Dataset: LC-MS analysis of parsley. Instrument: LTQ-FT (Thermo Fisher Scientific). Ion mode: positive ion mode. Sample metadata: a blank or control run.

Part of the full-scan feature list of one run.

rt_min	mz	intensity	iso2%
70.32	581.6000	7.5e3	-
70.32	526.2115	7.0e3	-
70.32	480.4534	5.1e3	-
70.32	359.2611	4.4e3	-
70.35	480.4590	4.8e3	-
70.39	581.6086	7.3e3	-
70.39	526.2190	5.5e3	-
70.39	650.0270	5.5e3	-
70.39	613.9207	4.9e3	-
70.46	581.5633	6.8e3	-
70.46	649.9850	6.1e3	-
70.46	526.1801	5.7e3	-
70.53	392.2874	5.1e3	-
70.61	526.1932	7.4e3	-
70.61	649.9958	6.7e3	-
70.61	613.8916	5.6e3	-
70.61	480.4382	4.9e3	-
70.61	690.6151	4.7e3	-
70.64	526.1959	6.1e3	-
70.68	581.5742	8.7e3	-
70.68	736.6576	4.6e3	-
70.76	1104.9695	4.2e3	-
70.83	341.2505	8.2e3	-
70.87	650.0031	6.4e3	-
70.90	249.2060	9.2e3	-
70.94	526.1791	5.0e3	-
70.94	198.1852	4.1e3	-
70.98	581.5496	5.5e3	-
71.05	526.1854	8.3e3	-
71.05	736.6501	5.9e3	-
71.05	613.8823	5.9e3	-
71.05	552.4937	4.8e3	-
71.09	649.9887	8.0e3	-
71.13	341.2505	8.5e3	-
71.16	526.1720	7.0e3	-
71.16	1381.1564	5.5e3	-
71.20	228.1957	5.5e3	-
71.27	526.2035	7.0e3	-
71.27	480.4458	5.3e3	-
71.31	581.6028	7.0e3	-
71.31	650.0250	6.8e3	-
71.31	526.2125	6.6e3	-
71.38	480.4367	5.0e3	-
71.42	324.2069	8.9e3	-
71.42	736.6612	5.2e3	-
71.46	376.2875	8.8e3	-
71.46	581.5816	8.0e3	-
71.46	1381.1997	5.4e3	-
71.46	690.6216	4.8e3	-
71.46	371.3631	4.8e3	-
71.46	1104.9735	4.7e3	-
71.46	552.5026	4.3e3	-
71.50	392.2874	5.4e3	-
71.50	690.6077	4.9e3	-
71.53	581.5630	8.2e3	-
71.53	552.4845	4.1e3	-
71.68	228.1957	4.1e3	-
71.79	649.9794	6.8e3	-
71.79	526.1754	6.6e3	-
71.79	613.8712	5.2e3	-
71.79	480.4213	5.0e3	-
71.79	690.6000	4.9e3	-
71.79	228.1957	4.1e3	-
71.83	341.2505	9.1e3	-
71.90	526.1963	6.3e3	-
71.94	287.2216	4.2e3	-
72.01	341.2504	7.7e3	-
72.01	526.1696	5.7e3	-
72.01	1381.1498	5.3e3	-
72.05	376.2876	9.1e3	-
72.05	345.2817	6.0e3	-
72.05	581.5450	4.8e3	-
72.05	526.1600	4.6e3	-
72.16	327.2712	9.0e3	-
72.24	581.5932	6.3e3	-
72.27	649.9958	7.4e3	-
72.35	392.2875	5.1e3	-
72.39	341.2505	8.8e3	-
72.39	690.6015	6.9e3	-
72.39	736.6393	6.8e3	-
72.39	441.9934	5.6e3	-
72.39	1104.9372	5.5e3	-
72.42	526.1647	6.2e3	-
72.42	359.2611	5.9e3	-
72.42	410.1652	4.9e3	-
72.42	480.4116	4.3e3	-
72.46	690.5885	7.6e3	-
72.46	480.4194	7.5e3	-
72.46	736.6243	6.1e3	-
72.46	552.4760	6.1e3	-
72.46	441.9837	4.8e3	-
72.50	419.2256	8.1e3	-
72.50	404.1927	4.1e3	-
72.53	392.2878	5.4e3	-
72.53	487.2437	4.9e3	-
72.53	526.1489	4.6e3	-
72.53	387.1670	4.4e3	-
72.60	426.1395	6.0e3	-
72.63	341.2506	8.5e3	-
72.63	387.1871	5.9e3	-
